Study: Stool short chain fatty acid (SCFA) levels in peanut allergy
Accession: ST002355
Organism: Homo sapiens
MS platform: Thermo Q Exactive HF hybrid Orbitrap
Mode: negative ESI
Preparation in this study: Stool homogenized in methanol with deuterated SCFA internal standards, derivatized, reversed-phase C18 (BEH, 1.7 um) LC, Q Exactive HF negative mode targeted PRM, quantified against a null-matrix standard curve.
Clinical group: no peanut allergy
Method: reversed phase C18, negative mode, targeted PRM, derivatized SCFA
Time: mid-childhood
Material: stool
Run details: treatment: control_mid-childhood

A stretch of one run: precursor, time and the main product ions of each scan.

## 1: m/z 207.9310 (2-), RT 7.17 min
75.312,3  87.924,80  88.932,4  103.919,100  104.927,8  105.935,7  106.943,6  114.034,3  118.943,5  123.946,5  137.034,3  179.936,20  183.905,3  190.064,3

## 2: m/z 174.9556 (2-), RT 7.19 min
54.628,1  54.632,2  102.970,1  116.928,3  118.965,19  146.960,100  174.956,11

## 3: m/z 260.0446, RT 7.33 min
55.905,1  62.963,8  76.979,7  78.958,41  78.994,2  93.981,4  109.005,100  245.020,2  260.044,25

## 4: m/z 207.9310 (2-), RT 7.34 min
87.924,82  88.932,4  103.919,100  104.927,10  105.935,12  106.943,4  117.667,3  118.943,4  123.945,9  145.930,5  170.775,3  179.936,25

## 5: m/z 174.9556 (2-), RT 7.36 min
54.627,1  54.630,2  116.928,3  118.965,20  130.965,1  146.960,100  154.992,1  174.956,11

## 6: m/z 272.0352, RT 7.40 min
152.022,18  157.157,1  215.984,100  272.035,57

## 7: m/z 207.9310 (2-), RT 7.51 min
65.277,3  71.409,3  87.297,3  87.924,82  88.932,7  103.919,100  104.240,4  104.927,15  105.935,8  118.943,7  123.946,8  133.502,3  166.061,4  179.936,21

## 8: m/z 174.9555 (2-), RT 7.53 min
54.628,1  54.630,2  102.970,1  116.927,4  118.965,20  146.960,100  174.956,11

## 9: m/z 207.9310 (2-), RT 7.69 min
54.216,3  60.599,4  87.924,94  88.932,7  90.948,4  103.919,100  104.927,17  105.935,12  112.292,3  123.945,11  145.930,4  166.062,5  179.936,25  191.911,4

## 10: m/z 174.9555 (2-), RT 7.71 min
54.627,1  54.631,2  102.970,1  116.927,4  118.965,19  146.960,100  174.956,12

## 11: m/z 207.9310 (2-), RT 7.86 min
87.924,84  88.932,3  103.919,100  104.927,12  105.935,10  106.942,5  118.942,4  121.536,3  123.945,10  136.064,4  145.930,4  166.062,4  171.948,3  179.936,24

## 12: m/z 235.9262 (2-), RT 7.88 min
87.924,68  88.932,15  90.948,7  101.940,7  102.948,27  103.919,100  104.927,5  105.935,5  106.943,7  145.930,11  146.938,38  158.496,4  164.931,13  190.928,14

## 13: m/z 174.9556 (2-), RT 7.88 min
54.627,1  54.630,2  102.971,1  116.928,4  118.965,18  130.965,1  146.960,100  174.956,12

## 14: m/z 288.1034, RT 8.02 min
61.987,100  66.100,2  86.946,2  263.214,2

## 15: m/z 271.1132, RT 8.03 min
95.960,9  103.080,9  137.035,32  225.107,100

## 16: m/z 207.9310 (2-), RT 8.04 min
53.795,4  87.924,87  88.932,7  100.327,3  103.919,100  104.927,11  105.935,10  106.943,6  115.062,4  118.943,5  123.945,9  140.984,3  145.930,4  179.936,25

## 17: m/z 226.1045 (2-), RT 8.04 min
107.036,3  108.040,4  137.035,76  138.038,100  152.045,8  153.049,11  153.061,2  154.067,2  179.109,3  182.101,6  183.104,44  208.100,6

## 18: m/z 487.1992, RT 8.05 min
52.069,18  112.987,22  225.106,100  244.051,18  336.778,19

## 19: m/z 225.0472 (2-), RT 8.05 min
107.037,4  122.024,1  137.035,100  152.046,11  152.057,2  153.063,2  154.069,1  178.106,2  182.101,32  207.097,3

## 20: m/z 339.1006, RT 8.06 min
50.065,8  68.994,38  92.970,8  112.985,100  289.966,7

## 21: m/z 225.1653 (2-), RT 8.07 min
57.078,1  57.082,1  96.950,1  107.037,5  134.186,1  137.035,100  139.230,1  152.045,10  152.057,2  153.063,2  182.101,25  207.096,4

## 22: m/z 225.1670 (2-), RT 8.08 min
75.304,2  90.531,2  104.229,2  107.037,4  132.027,2  137.035,100  152.045,10  152.058,4  156.010,2  161.303,2  182.101,34  207.096,5  218.700,2  218.724,2

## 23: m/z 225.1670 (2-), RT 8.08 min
57.078,2  57.081,1  58.676,1  68.451,1  88.355,1  104.232,1  107.037,4  116.717,1  137.035,100  152.046,10  152.058,3  178.106,2  182.101,22  207.096,3

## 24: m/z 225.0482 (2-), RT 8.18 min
106.029,4  107.037,4  122.024,6  122.047,3  137.035,100  145.073,2  150.019,4  152.046,62  153.063,3  164.059,2  178.026,5  178.106,3  182.101,48  207.097,7

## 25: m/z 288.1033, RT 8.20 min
56.867,1  61.987,100  72.892,2  82.605,1  121.360,3  121.369,1  129.351,1  163.443,1

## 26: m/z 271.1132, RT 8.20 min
92.973,10  116.025,10  137.035,17  139.000,9  182.798,8  210.085,10  225.107,100

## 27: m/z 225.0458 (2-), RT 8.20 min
57.053,2  106.029,4  107.037,4  122.024,5  122.047,2  137.035,100  150.019,4  152.046,54  152.057,8  153.063,2  178.025,3  178.107,2  182.101,40  207.097,5

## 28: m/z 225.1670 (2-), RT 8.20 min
57.080,2  104.879,2  106.028,4  107.037,4  122.023,6  137.035,100  146.933,2  150.019,4  152.045,51  158.303,2  178.025,3  182.101,38  207.097,5  207.237,2

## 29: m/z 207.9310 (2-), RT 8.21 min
60.286,4  85.125,4  87.924,90  88.932,6  95.168,4  99.758,4  103.919,100  104.927,10  105.935,10  117.331,4  118.943,6  123.945,5  172.654,4  179.935,28

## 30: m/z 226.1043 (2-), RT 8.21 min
122.024,4  123.027,7  137.035,70  138.039,100  151.022,7  152.046,30  152.057,6  153.049,48  179.028,6  179.110,4  182.101,8  183.105,57  208.100,12  229.729,3

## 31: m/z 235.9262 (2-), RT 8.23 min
77.736,3  87.924,52  88.932,13  90.948,5  101.940,7  102.948,26  103.919,100  104.927,8  106.943,6  123.945,3  145.930,11  146.938,37  164.930,9  190.928,10

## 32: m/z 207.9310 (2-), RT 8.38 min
87.924,85  88.932,7  95.738,3  103.919,100  104.927,16  105.935,8  106.943,7  118.943,8  123.946,8  145.931,4  159.685,4  179.936,29  179.952,5  186.502,4

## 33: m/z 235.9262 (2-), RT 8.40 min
87.924,62  88.932,18  90.948,4  101.940,7  102.948,38  103.919,100  104.927,4  106.943,9  117.670,5  145.930,13  146.938,40  164.203,4  164.931,12  190.928,11

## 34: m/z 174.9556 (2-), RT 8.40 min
54.628,1  54.631,2  102.970,2  116.928,4  118.965,20  130.965,1  146.960,100  174.956,11

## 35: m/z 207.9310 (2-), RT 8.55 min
87.924,77  88.932,6  103.919,100  104.927,13  105.935,7  106.943,6  118.943,6  123.945,8  166.062,4  168.360,4  179.936,20

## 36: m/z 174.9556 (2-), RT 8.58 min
54.627,1  54.630,2  102.970,1  116.928,4  118.965,19  130.965,1  146.960,100  154.992,1  174.956,12

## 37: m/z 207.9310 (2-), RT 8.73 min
87.924,88  88.932,6  101.763,4  103.919,100  104.927,14  105.935,11  117.672,5  118.943,8  123.945,9  145.930,5  171.966,4  179.936,26

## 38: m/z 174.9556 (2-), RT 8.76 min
54.630,2  116.928,4  118.965,21  146.960,100  154.992,1  174.956,11

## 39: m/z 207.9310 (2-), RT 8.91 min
87.924,86  88.932,4  90.635,4  100.721,5  103.919,100  104.927,8  105.935,9  106.942,6  123.945,7  145.930,6  158.295,4  166.060,6  179.936,24  204.766,4

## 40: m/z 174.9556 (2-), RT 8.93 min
54.628,2  54.631,2  102.970,2  116.927,4  118.965,18  130.965,1  146.960,100  154.991,1  174.956,13

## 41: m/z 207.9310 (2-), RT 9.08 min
56.182,4  87.924,90  88.932,8  92.751,4  101.100,5  103.919,100  104.927,13  105.935,12  118.943,7  123.946,10  151.094,5  179.935,22

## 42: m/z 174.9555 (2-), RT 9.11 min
54.631,2  102.970,2  116.928,4  118.965,19  146.960,100  174.955,12

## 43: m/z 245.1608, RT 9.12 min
82.107,1  107.037,2  137.035,44  138.041,4  153.052,5  201.147,2  202.153,3  227.151,2  245.161,100

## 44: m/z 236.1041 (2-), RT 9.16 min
57.081,1  107.036,2  137.035,62  151.050,1  152.046,6  165.066,1  193.098,6  218.092,1  236.104,100

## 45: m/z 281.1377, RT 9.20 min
122.023,1  137.035,9  153.052,4  202.154,1  245.161,100

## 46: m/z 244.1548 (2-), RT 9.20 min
106.029,1  107.037,1  122.024,2  137.035,27  138.041,3  150.019,1  152.045,1  153.052,11  154.069,1  178.025,1  200.142,2  201.148,3  226.143,1  244.154,100

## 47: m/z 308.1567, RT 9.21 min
61.987,100  109.373,1  238.428,1  244.153,1  293.250,1

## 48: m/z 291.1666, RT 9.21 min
63.096,8  120.900,7  137.035,11  245.160,100

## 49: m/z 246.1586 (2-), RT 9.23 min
107.036,5  122.024,6  123.027,6  137.035,83  138.039,100  139.045,8  151.022,4  153.052,34  154.056,38  155.073,7  179.029,4  202.152,17  203.158,20  228.153,4

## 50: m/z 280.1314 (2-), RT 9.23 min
52.411,2  63.340,2  137.034,9  142.367,2  153.052,4  190.566,2  191.216,2  192.575,2  195.523,2  201.148,2  244.154,100

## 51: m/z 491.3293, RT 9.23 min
54.911,2  74.932,2  123.926,2  137.035,11  148.189,3  153.052,6  202.153,2  245.161,100

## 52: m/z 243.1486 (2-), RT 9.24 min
107.036,1  122.024,2  137.035,27  138.041,2  152.045,1  153.052,10  154.057,1  154.070,1  178.025,1  182.163,1  199.136,2  200.142,4  226.153,1  243.148,100

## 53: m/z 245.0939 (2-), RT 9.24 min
107.036,5  122.024,6  137.035,100  138.041,10  150.019,4  153.052,42  154.069,6  155.076,2  178.025,4  201.148,7  202.154,14  227.150,3

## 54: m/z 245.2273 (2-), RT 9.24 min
107.036,5  122.024,7  123.053,2  137.035,100  138.041,9  150.018,4  153.052,40  154.070,7  155.075,2  178.025,4  201.148,7  202.155,13  227.151,3

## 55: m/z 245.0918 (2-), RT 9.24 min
107.036,5  122.024,6  137.035,100  138.041,9  150.019,3  153.052,43  154.070,8  178.025,3  201.148,7  202.154,13  227.149,3

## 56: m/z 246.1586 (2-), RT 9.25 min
122.024,5  123.028,6  137.035,93  138.039,100  139.044,10  151.022,6  153.052,40  154.056,37  154.069,7  155.073,9  179.028,6  202.152,15  203.159,21  228.153,7

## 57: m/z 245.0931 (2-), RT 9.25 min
107.036,5  122.024,6  137.035,100  138.041,9  150.019,5  153.052,40  154.070,7  155.076,2  178.025,5  201.148,7  202.155,15  226.144,3  227.149,2

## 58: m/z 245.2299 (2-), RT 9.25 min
107.036,5  122.024,8  123.054,2  137.035,100  138.041,10  150.019,6  153.052,37  154.069,7  155.076,2  178.025,3  201.148,5  202.154,12  227.150,2

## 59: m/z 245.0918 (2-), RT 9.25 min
107.036,3  122.024,6  123.053,2  137.035,100  138.041,9  150.019,5  153.052,42  154.070,6  155.076,2  178.025,3  201.148,6  202.154,13  227.150,3

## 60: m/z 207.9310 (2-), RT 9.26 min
61.687,4  87.924,93  88.932,5  92.970,5  103.623,4  103.919,100  104.927,13  105.935,11  117.199,5  118.943,8  123.945,11  166.062,5  179.936,22  225.356,5

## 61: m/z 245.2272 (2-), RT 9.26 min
107.036,5  122.023,7  123.054,2  137.035,100  138.041,10  150.018,3  153.052,43  154.057,2  154.069,5  178.025,4  201.148,7  202.154,15  226.144,3  227.150,2

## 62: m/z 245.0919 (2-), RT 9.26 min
107.036,4  122.024,6  124.385,3  137.035,100  138.041,9  150.019,3  153.052,47  154.070,7  178.025,3  201.149,8  202.154,16  226.144,3  227.150,3

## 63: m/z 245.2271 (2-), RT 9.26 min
107.036,3  122.024,5  123.305,2  137.035,100  138.041,10  150.019,5  153.052,39  154.070,8  178.025,4  201.148,6  202.154,13

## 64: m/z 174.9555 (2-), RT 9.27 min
54.626,1  54.629,1  102.970,1  116.928,5  118.965,17  146.960,100  154.992,1  174.956,12

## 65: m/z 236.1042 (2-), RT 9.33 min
58.217,1  91.555,1  106.029,1  107.037,1  122.024,2  122.048,1  137.035,31  150.019,1  151.050,3  152.046,18  178.025,1  193.099,4  218.094,1  236.104,100

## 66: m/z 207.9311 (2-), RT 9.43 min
61.051,4  62.553,4  62.731,5  80.027,4  87.924,84  88.932,8  89.061,4  103.919,100  104.927,14  105.935,9  118.943,4  123.946,7  177.677,5  179.936,24

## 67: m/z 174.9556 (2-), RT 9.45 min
102.970,2  116.928,5  118.965,18  146.960,100  154.991,2  174.955,11

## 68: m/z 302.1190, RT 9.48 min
61.987,100  238.116,2  297.683,1

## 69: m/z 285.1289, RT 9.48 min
95.105,6  137.034,11  152.045,11  239.123,100

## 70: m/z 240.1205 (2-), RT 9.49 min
71.068,6  108.040,5  122.024,5  123.027,8  137.035,91  138.039,100  151.022,5  151.051,6  152.045,46  153.050,62  179.028,5  196.117,8  197.120,63  222.116,10

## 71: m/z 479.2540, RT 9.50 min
82.927,2  130.849,3  137.035,14  152.046,12  196.117,3  239.123,100  344.864,3

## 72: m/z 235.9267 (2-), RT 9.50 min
87.924,61  88.932,13  102.948,30  103.919,100  105.935,7  122.024,8  137.035,78  145.930,12  146.938,38  151.051,7  152.046,51  190.928,12  193.098,30  218.093,6

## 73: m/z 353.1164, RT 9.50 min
58.696,5  61.145,5  68.995,39  112.985,100  307.095,9

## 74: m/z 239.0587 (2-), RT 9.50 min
71.068,4  106.029,3  107.037,4  122.024,6  122.048,2  137.035,100  150.019,4  151.051,9  152.046,67  164.058,3  178.025,4  192.121,4  196.117,35  221.113,5

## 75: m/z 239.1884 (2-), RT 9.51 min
71.068,5  106.029,4  107.037,4  122.024,6  122.047,2  137.035,100  150.019,4  151.051,9  152.046,49  164.058,3  178.025,2  192.122,2  196.117,29  221.112,4

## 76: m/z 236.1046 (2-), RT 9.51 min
68.049,1  106.029,1  107.037,2  122.024,3  137.035,34  150.019,1  151.051,4  152.046,21  164.058,2  165.066,1  178.026,1  193.098,12  218.093,2  236.104,100

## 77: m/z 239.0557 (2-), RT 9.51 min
71.068,4  106.029,4  107.037,4  122.024,6  137.035,100  150.019,3  151.051,6  152.046,58  164.058,4  166.073,2  178.025,3  192.122,3  196.117,35  221.113,5

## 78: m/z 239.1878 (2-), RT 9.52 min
71.068,4  106.029,3  107.036,5  122.024,7  122.047,3  137.035,100  150.018,5  151.051,8  152.046,67  159.088,2  164.059,6  178.025,5  196.117,36  221.112,6

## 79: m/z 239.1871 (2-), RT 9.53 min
71.068,5  106.029,4  107.036,6  122.024,6  122.047,3  137.035,100  150.019,5  151.051,8  152.046,56  164.058,3  178.026,3  192.122,2  196.117,38  221.113,5

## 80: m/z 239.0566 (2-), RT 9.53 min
71.068,4  106.029,4  107.036,4  122.024,7  122.048,3  137.035,100  150.018,4  151.051,9  152.046,59  164.058,3  178.025,4  192.121,2  196.117,36  221.112,5

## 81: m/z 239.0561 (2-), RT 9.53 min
57.416,2  71.068,5  106.028,4  107.037,5  122.024,8  137.035,100  146.049,2  150.019,3  151.051,8  152.046,67  164.059,3  178.024,4  196.117,34  221.112,4

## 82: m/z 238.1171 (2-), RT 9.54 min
64.374,2  90.536,2  107.036,3  122.024,3  137.035,41  147.393,2  151.050,3  152.046,23  173.293,2  195.110,12  196.117,3  204.990,2  206.876,2  238.117,100

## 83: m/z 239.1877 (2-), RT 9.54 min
71.068,5  106.029,2  107.036,3  122.024,6  122.048,2  137.035,100  150.019,4  151.051,9  152.046,63  164.059,4  178.025,2  192.121,2  196.117,33  221.113,6

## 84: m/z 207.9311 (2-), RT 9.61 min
67.296,4  74.601,4  77.161,4  80.957,4  87.924,88  88.932,6  103.919,100  104.927,16  105.935,10  118.943,8  123.945,8  179.936,22  189.943,4  223.687,4

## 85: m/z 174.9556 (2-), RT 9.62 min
54.628,1  54.631,1  116.928,5  118.965,18  146.960,100  154.992,1  174.956,12

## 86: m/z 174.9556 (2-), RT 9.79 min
102.970,1  116.928,5  118.965,19  130.965,1  146.960,100  154.991,2  174.955,13

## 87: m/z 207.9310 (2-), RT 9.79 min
64.505,5  79.154,5  87.924,91  90.948,4  96.180,4  103.919,100  104.927,12  105.935,9  118.943,5  123.945,9  125.617,4  132.686,5  166.061,7  179.936,23

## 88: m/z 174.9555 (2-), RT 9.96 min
102.970,2  116.927,4  118.965,18  146.960,100  154.992,1  174.956,12

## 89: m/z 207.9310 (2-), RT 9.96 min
69.732,4  87.924,71  88.932,6  103.919,100  104.927,9  105.935,13  118.943,5  123.003,5  123.945,7  134.220,6  162.931,5  166.060,8  179.936,15  215.384,5

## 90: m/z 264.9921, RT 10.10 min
68.995,59  96.959,7  112.985,100  130.992,6  144.852,2  194.988,5  216.987,2  244.984,2  264.992,5

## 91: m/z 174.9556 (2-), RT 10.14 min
102.970,1  116.927,5  118.965,19  130.966,1  146.960,100  154.993,1  174.956,13
